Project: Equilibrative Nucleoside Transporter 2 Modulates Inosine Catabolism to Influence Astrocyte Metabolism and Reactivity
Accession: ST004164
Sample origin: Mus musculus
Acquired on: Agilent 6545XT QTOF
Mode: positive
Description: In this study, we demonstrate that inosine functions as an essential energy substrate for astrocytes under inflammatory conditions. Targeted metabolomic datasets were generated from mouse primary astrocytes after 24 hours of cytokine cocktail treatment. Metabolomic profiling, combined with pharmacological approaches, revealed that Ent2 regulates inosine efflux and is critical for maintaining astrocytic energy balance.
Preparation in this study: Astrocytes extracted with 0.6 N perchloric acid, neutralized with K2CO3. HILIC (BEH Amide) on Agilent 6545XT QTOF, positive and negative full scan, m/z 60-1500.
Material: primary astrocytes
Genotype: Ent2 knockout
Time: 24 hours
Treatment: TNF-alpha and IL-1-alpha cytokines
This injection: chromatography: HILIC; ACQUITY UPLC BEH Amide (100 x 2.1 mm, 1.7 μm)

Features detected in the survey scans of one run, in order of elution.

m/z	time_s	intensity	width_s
560.090	255	3.4e2	3
300.811	255	2.4e2	2
576.063	256	9.7e2	5
314.786	256	4.6e2	20
75.092	256	3.3e2	6
91.054	256	3.0e2	9
149.024	256	4.1e2	10
238.044	256	3.8e2	5
252.904	256	3.2e2	4
201.102	256	3.1e2	5
56.049	257	4.4e2	10
332.146	257	3.7e2	2
162.113	257	2.9e2	5
223.976	258	3.1e2	5
108.080	258	2.9e2	6
420.750	259	6.5e2	14
95.086	259	2.7e2	8
356.777	259	3.1e2	8
90.111	259	3.0e2	4
354.779	260	7.8e2	14
86.060	260	3.7e2	10
365.110	260	5.1e2	7
129.102	260	4.0e2	12
200.094	261	3.7e2	5
460.743	261	3.0e2	4
75.092	261	3.0e2	2
404.776	262	5.2e2	14
588.188	262	2.7e2	3
422.749	262	2.6e2	6
210.196	262	3.3e2	5
370.752	263	3.9e2	11
322.831	264	4.4e2	12
100.039	264	3.5e2	3
110.096	264	1.4e3	58
381.079	264	9.9e2	5
128.126	264	5.6e2	58
85.028	264	3.7e2	3
73.085	265	1.1e3	21
113.115	265	9.2e2	58
436.724	265	5.5e2	14
172.181	265	9.1e2	75
91.054	266	4.1e2	12
223.977	266	3.1e2	4
162.113	266	3.0e2	3
227.187	267	3.8e2	28
98.975	267	7.2e2	17
121.101	267	3.3e2	3
258.181	268	5.5e2	7
290.134	268	8.4e2	3
505.019	268	3.3e2	3
348.067	269	1.3e3	3
499.010	269	1.1e3	3
294.057	269	8.4e2	3
520.992	269	7.9e2	4
536.965	269	5.7e2	3
308.091	269	4.9e2	3
88.039	269	4.2e2	3
219.025	269	1.1e3	3
483.036	269	9.6e2	3
392.057	269	8.8e2	3
430.013	269	4.7e2	3
280.092	269	3.2e2	4
163.042	270	7.4e2	5
298.114	270	5.1e2	5
481.021	270	4.8e2	3
169.085	270	2.7e2	6
262.128	270	8.5e2	4
496.995	270	4.7e2	3
241.130	271	1.3e3	5
465.332	271	2.9e2	7
192.025	271	4.4e2	4
432.960	271	3.2e2	2
430.962	272	1.4e3	4
414.988	272	9.5e2	3
446.935	272	8.7e2	3
452.944	272	7.6e2	4
113.023	272	6.2e2	3
186.016	272	5.7e2	2
131.033	272	5.5e2	3
247.953	272	4.3e2	3
621.977	272	3.9e2	2
436.971	272	3.0e2	3
229.979	272	1.2e3	4
207.998	272	1.1e3	4
129.102	272	9.3e2	11
468.918	272	9.1e2	4
263.925	272	5.1e2	3
637.952	272	5.0e2	3
429.239	272	4.0e2	10
653.925	272	3.7e2	3
484.892	272	3.5e2	3
57.034	273	6.3e2	4
446.133	273	3.4e2	2
213.207	273	3.5e2	7
83.050	273	3.4e2	11
177.124	273	3.1e2	3
152.070	273	2.7e2	4
100.075	274	7.0e2	8
159.149	274	5.3e2	10
186.197	274	4.4e2	5
